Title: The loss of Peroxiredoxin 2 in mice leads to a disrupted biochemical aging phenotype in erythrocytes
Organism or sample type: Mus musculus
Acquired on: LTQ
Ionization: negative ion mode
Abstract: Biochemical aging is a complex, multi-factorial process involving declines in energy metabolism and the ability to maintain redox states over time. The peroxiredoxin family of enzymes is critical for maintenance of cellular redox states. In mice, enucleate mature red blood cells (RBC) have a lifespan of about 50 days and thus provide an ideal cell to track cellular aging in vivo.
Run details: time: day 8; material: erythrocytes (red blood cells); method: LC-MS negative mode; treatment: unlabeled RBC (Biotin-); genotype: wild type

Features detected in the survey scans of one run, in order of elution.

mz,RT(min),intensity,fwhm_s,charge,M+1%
568.0,4.29,9.4e2,6,-,-
395.9,4.30,1.8e3,8,-,-
461.7,4.30,1.7e3,5,-,-
475.8,4.30,1.6e3,3,-,-
371.1,4.30,1.6e3,4,-,-
315.3,4.30,1.5e3,3,-,-
365.5,4.30,1.2e3,3,-,-
310.4,4.30,1.1e3,5,-,-
380.9,4.30,1.1e3,2,-,-
581.6,4.30,1.0e3,6,-,-
252.1,4.30,1.0e3,5,-,-
472.7,4.30,9.5e2,3,-,-
308.7,4.30,1.8e3,7,-,-
387.0,4.30,1.6e3,6,-,-
431.1,4.30,1.2e3,3,-,-
375.6,4.30,1.1e3,5,-,-
323.1,4.30,1.1e3,4,-,-
516.1,4.30,9.4e2,4,-,-
417.6,4.31,2.2e3,5,-,-
456.1,4.31,1.4e3,8,-,-
363.4,4.31,1.2e3,5,-,-
495.0,4.31,1.1e3,5,-,-
413.0,4.31,1.0e3,9,-,-
228.2,4.32,3.4e3,5,-,-
328.8,4.32,1.8e3,2,-,-
414.8,4.32,1.5e3,6,-,-
246.2,4.32,1.4e3,9,-,-
366.5,4.32,1.3e3,4,-,-
394.7,4.32,1.2e3,13,-,-
348.9,4.32,1.2e3,3,-,-
516.7,4.32,1.1e3,5,-,-
546.0,4.32,1.1e3,4,-,-
368.4,4.32,9.9e2,4,-,-
324.5,4.32,9.8e2,3,-,-
440.5,4.33,3.6e3,15,-,-
400.9,4.33,3.1e3,10,-,-
350.6,4.33,1.6e3,16,-,-
304.3,4.33,1.6e3,2,-,-
303.4,4.33,1.4e3,13,-,-
378.7,4.33,1.4e3,15,-,-
546.5,4.33,1.2e3,7,-,-
327.9,4.33,9.8e2,4,-,-
501.8,4.33,1.8e3,3,-,-
492.4,4.33,1.1e3,6,-,-
437.9,4.33,1.0e3,3,-,-
238.3,4.33,9.6e2,5,-,-
416.2,4.34,4.1e3,3,-,-
417.2,4.34,2.5e3,4,-,-
370.3,4.34,2.1e3,4,-,-
474.5,4.34,1.7e3,4,-,-
429.6,4.34,1.4e3,4,-,-
398.6,4.34,1.4e3,10,-,-
373.4,4.34,1.2e3,9,-,-
420.9,4.34,1.1e3,4,-,-
407.7,4.34,1.0e3,2,-,-
489.0,4.34,1.0e3,3,-,-
602.2,4.34,1.0e3,2,-,-
524.0,4.35,1.3e3,4,-,-
258.3,4.35,1.3e3,11,-,-
502.6,4.35,1.2e3,4,-,-
446.5,4.35,1.2e3,6,-,-
261.2,4.36,2.4e3,3,-,-
332.8,4.36,1.5e3,3,-,-
262.3,4.36,1.5e3,2,-,-
410.5,4.36,1.4e3,4,-,-
649.1,4.36,9.4e2,5,-,-
376.4,4.36,9.3e2,12,-,-
418.4,4.37,3.9e3,12,-,-
246.0,4.37,1.3e3,4,-,-
409.7,4.37,1.2e3,5,-,-
462.4,4.37,1.2e3,4,-,-
288.3,4.37,1.1e3,5,-,-
441.2,4.37,1.1e3,3,-,-
321.5,4.37,1.0e3,5,-,-
228.3,4.37,3.9e3,10,-,-
248.2,4.37,1.9e3,5,-,-
944.3,4.37,1.7e3,3,-,-
325.5,4.37,1.2e3,13,-,-
392.4,4.37,1.2e3,4,1,42
671.2,4.37,9.8e2,3,-,-
534.2,4.38,8.6e3,2,1,30
617.6,4.38,2.6e3,2,1,63
555.8,4.38,1.4e3,3,-,-
302.3,4.38,1.1e3,2,-,-
274.2,4.38,1.1e3,4,-,-
340.4,4.38,1.1e3,9,-,-
378.9,4.38,1.0e3,6,-,-
399.2,4.39,2.9e3,3,-,-
639.5,4.39,2.3e3,4,-,-
259.1,4.39,1.3e3,7,-,-
532.3,4.39,1.1e3,8,-,-
389.4,4.39,9.7e2,6,-,-
641.1,4.40,2.2e3,3,1,63
623.3,4.40,9.3e2,3,-,-
225.1,4.40,2.7e3,3,-,-
437.6,4.40,1.4e3,3,-,-
461.1,4.40,1.3e3,3,-,-
540.4,4.40,1.2e3,4,-,-
479.7,4.40,1.2e3,2,-,-
296.2,4.40,1.1e3,4,-,-
601.9,4.40,1.1e3,5,-,-
384.5,4.40,1.1e3,2,-,-
401.9,4.40,1.0e3,4,-,-
552.5,4.40,9.8e2,5,-,-
493.2,4.40,9.6e2,4,-,-
468.8,4.40,9.6e2,5,-,-
234.2,4.40,9.5e2,2,-,-
374.7,4.41,3.9e3,2,1,28
398.6,4.41,1.5e3,5,-,-
280.3,4.41,1.1e3,6,-,-
594.7,4.41,1.0e3,3,-,-
314.1,4.41,1.0e3,4,-,-
640.4,4.41,9.9e2,2,-,-
500.6,4.41,9.6e2,5,-,-
433.5,4.41,9.5e2,3,-,-
309.2,4.42,1.7e3,5,-,-
564.5,4.42,1.7e3,4,-,-
456.5,4.42,1.4e3,5,-,-
314.6,4.42,1.4e3,3,-,-
339.4,4.42,1.3e3,6,-,-
373.6,4.42,1.1e3,6,-,-
381.4,4.42,1.0e3,2,-,-
412.6,4.42,1.0e3,4,-,-
443.1,4.42,9.7e2,3,-,-
356.6,4.43,3.9e3,4,-,-
370.6,4.43,2.0e3,4,-,-
395.3,4.43,1.6e3,7,-,-
439.9,4.43,1.6e3,3,-,-
364.0,4.43,1.5e3,8,-,-
458.5,4.43,1.3e3,3,-,-
292.3,4.43,1.1e3,5,-,-
674.4,4.43,1.1e3,2,-,-
447.5,4.43,9.8e2,3,-,-
385.6,4.43,9.8e2,4,-,-
523.6,4.43,9.5e2,3,-,-
206.2,4.43,5.0e3,2,-,-
541.2,4.43,1.3e3,2,-,-
415.3,4.43,1.3e3,3,-,-
392.7,4.43,1.2e3,4,-,-
364.9,4.43,1.1e3,3,-,-
368.1,4.43,9.8e2,8,-,-
232.1,4.44,2.4e3,6,-,-
406.7,4.44,1.1e3,8,-,-
346.5,4.45,1.7e3,4,-,-
621.3,4.45,1.6e3,4,-,-
453.8,4.45,1.5e3,4,-,-
259.1,4.45,1.4e3,6,-,-
236.3,4.45,1.3e3,5,-,-
322.3,4.45,1.2e3,3,-,-
431.8,4.46,7.8e3,2,1,17
257.2,4.46,4.2e3,2,-,-
286.1,4.46,3.7e3,2,-,-
361.2,4.46,3.2e3,2,-,-
331.7,4.46,3.1e3,1,-,-
285.3,4.46,2.6e3,5,-,-
537.7,4.46,2.2e3,2,-,-
634.5,4.46,1.4e3,3,1,39
515.6,4.46,2.8e3,2,-,-
262.3,4.46,1.5e3,5,-,-
332.8,4.46,1.2e3,3,-,-
643.6,4.46,1.1e3,4,-,-
399.0,4.46,9.6e2,5,-,-
239.1,4.47,5.6e3,3,-,-
472.2,4.47,2.2e3,2,-,-
345.6,4.48,1.4e3,4,-,-
454.2,4.48,1.3e3,8,-,-
473.1,4.48,1.3e3,4,-,-
274.4,4.48,1.2e3,4,-,-
413.7,4.48,1.0e3,5,-,-
322.7,4.48,9.9e2,6,-,-
336.3,4.48,9.7e2,5,-,-
559.5,4.48,9.4e2,7,-,-
313.3,4.49,2.1e3,7,-,-
365.3,4.49,1.6e3,6,-,-
471.8,4.49,1.3e3,5,-,-
484.4,4.49,1.3e3,11,-,-
481.8,4.49,1.2e3,3,-,-
353.1,4.49,1.2e3,7,-,-
586.2,4.49,1.0e3,4,-,-
445.2,4.49,9.8e2,3,-,-
267.2,4.49,2.3e3,2,-,-
458.6,4.49,1.6e3,2,-,-
502.6,4.49,1.5e3,10,-,-
482.6,4.49,1.4e3,2,-,-
564.1,4.49,1.3e3,7,-,-
308.3,4.49,1.2e3,4,-,-
503.9,4.49,9.9e2,4,-,-
264.3,4.50,2.1e3,6,-,-
314.4,4.50,1.9e3,6,-,-
338.5,4.50,1.5e3,5,-,-
395.6,4.50,1.3e3,5,-,-
520.6,4.50,1.1e3,3,-,-
429.7,4.50,9.9e2,3,-,-
358.0,4.50,9.7e2,3,-,-
612.3,4.50,9.3e2,5,-,-
345.1,4.51,2.2e3,8,-,-
474.8,4.51,1.7e3,2,-,-
480.3,4.51,1.5e3,4,-,-
455.9,4.51,1.2e3,7,-,-
504.5,4.51,1.2e3,6,-,-
